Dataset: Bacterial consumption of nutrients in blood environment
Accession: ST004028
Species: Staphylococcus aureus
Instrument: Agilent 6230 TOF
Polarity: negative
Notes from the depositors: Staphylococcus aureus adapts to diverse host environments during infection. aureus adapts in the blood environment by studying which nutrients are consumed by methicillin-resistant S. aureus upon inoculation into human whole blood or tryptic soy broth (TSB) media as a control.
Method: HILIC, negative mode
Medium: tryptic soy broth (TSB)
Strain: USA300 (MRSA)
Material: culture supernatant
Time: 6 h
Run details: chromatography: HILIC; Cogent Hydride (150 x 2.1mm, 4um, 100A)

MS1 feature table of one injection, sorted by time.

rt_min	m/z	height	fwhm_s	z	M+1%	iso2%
3.96	711.253	6.4e3	13	-	-	-
3.96	512.253	6.0e3	9	-	-	-
3.96	332.122	5.7e3	11	-	-	-
3.98	390.147	1.3e4	13	-	-	-
3.98	316.114	8.8e3	13	-	-	-
3.98	240.088	6.7e3	34	-	-	-
3.98	573.303	6.6e3	11	-	-	-
3.98	212.014	6.1e3	9	-	-	-
3.98	400.908	5.7e3	132	-	-	-
4.00	402.162	1.4e4	23	-	-	-
4.00	422.128	1.2e4	23	-	-	-
4.00	487.216	9.7e3	38	-	-	-
4.00	454.190	9.3e3	22	-	-	-
4.00	154.969	8.9e3	62	-	-	-
4.00	413.178	8.9e3	11	-	-	-
4.00	494.175	7.2e3	10	-	-	-
4.00	522.318	6.6e3	35	-	-	-
4.00	174.988	6.6e3	10	-	-	-
4.00	288.114	6.4e3	7	-	-	-
4.01	307.101	1.9e4	15	-	-	-
4.01	481.256	1.0e4	7	-	-	-
4.01	468.205	1.0e4	27	-	-	-
4.01	386.154	1.0e4	21	-	-	-
4.01	483.190	7.2e3	9	-	-	-
4.01	458.185	6.9e3	7	-	-	-
4.01	627.556	6.0e3	43	-	-	-
4.03	308.102	9.8e3	24	-	-	-
4.03	423.182	9.3e3	17	-	-	-
4.03	328.188	8.9e3	7	-	-	-
4.05	383.154	8.6e3	15	-	-	-
4.05	438.202	6.3e3	8	-	-	-
4.05	434.161	6.0e3	10	-	-	-
4.05	504.237	5.9e3	24	-	-	-
4.05	399.154	5.8e3	9	-	-	-
4.05	566.282	5.8e3	16	-	-	-
4.06	225.060	5.0e4	14	1	16	-
4.06	599.526	2.4e4	54	-	-	-
4.06	165.021	1.7e4	73	-	-	-
4.06	421.182	1.5e4	9	-	-	-
4.06	497.297	1.4e4	62	-	-	-
4.06	419.195	1.3e4	7	-	-	-
4.06	403.172	1.1e4	5	-	-	-
4.06	500.191	1.1e4	6	-	-	-
4.06	501.226	1.0e4	31	-	-	-
4.06	574.497	7.4e3	46	-	-	-
4.06	503.248	6.8e3	6	-	-	-
4.06	335.154	6.7e3	10	-	-	-
4.06	504.247	6.1e3	14	-	-	-
4.06	478.206	5.7e3	13	-	-	-
4.08	287.114	2.1e4	13	-	-	-
4.08	409.197	1.4e4	8	-	-	-
4.08	773.244	1.2e4	22	1	44	-
4.08	232.941	7.9e3	47	-	-	-
4.08	174.985	6.7e3	12	-	-	-
4.08	244.041	6.3e3	7	-	-	-
4.08	306.091	5.9e3	7	-	-	-
4.09	413.185	1.2e4	5	-	-	-
4.09	272.074	7.6e3	25	-	-	-
4.09	171.064	6.6e3	10	-	-	-
4.09	1037.993	6.2e3	42	-	-	-
4.11	305.082	2.4e4	11	-	-	-
4.11	241.091	2.2e4	9	-	-	-
4.11	450.142	1.8e4	43	-	-	-
4.11	261.084	1.6e4	13	-	-	-
4.11	243.058	1.0e4	10	-	-	-
4.11	600.530	9.2e3	50	-	-	-
4.11	275.101	8.6e3	6	-	-	-
4.11	576.318	6.7e3	12	-	-	-
4.13	355.090	4.0e4	13	-	-	-
4.13	495.299	2.9e4	70	1	42	-
4.13	476.156	7.5e3	14	-	-	-
4.13	235.040	7.2e3	24	-	-	-
4.13	536.274	6.6e3	17	-	-	-
4.13	795.224	6.5e3	17	-	-	-
4.13	503.254	6.2e3	12	-	-	-
4.14	384.160	2.2e4	56	1	37	-
4.14	572.499	1.9e4	63	-	-	-
4.14	415.199	1.8e4	5	-	-	-
4.14	419.199	1.4e4	5	-	-	-
4.14	452.140	8.9e3	13	-	-	-
4.14	104.953	8.1e3	67	-	-	-
4.14	235.100	8.0e3	7	-	-	-
4.14	512.275	8.0e3	13	-	-	-
4.14	347.122	7.6e3	18	-	-	-
4.16	294.107	1.6e4	5	-	-	-
4.16	402.217	1.4e4	17	-	-	-
4.16	211.029	1.1e4	24	-	-	-
4.16	300.039	1.0e4	33	-	-	-
4.16	307.090	9.3e3	11	-	-	-
4.16	466.154	7.8e3	7	-	-	-
4.16	345.126	7.7e3	7	-	-	-
4.16	164.012	7.3e3	49	-	-	-
4.16	458.257	6.4e3	11	-	-	-
4.16	375.199	6.2e3	11	-	-	-
4.16	783.392	6.1e3	9	-	-	-
4.18	292.149	4.5e4	47	-	-	-
4.18	119.035	3.6e4	119	-	-	-
4.18	475.153	2.4e4	18	-	-	-
4.18	403.176	1.2e4	6	-	-	-
4.18	863.434	8.4e3	32	1	59	-
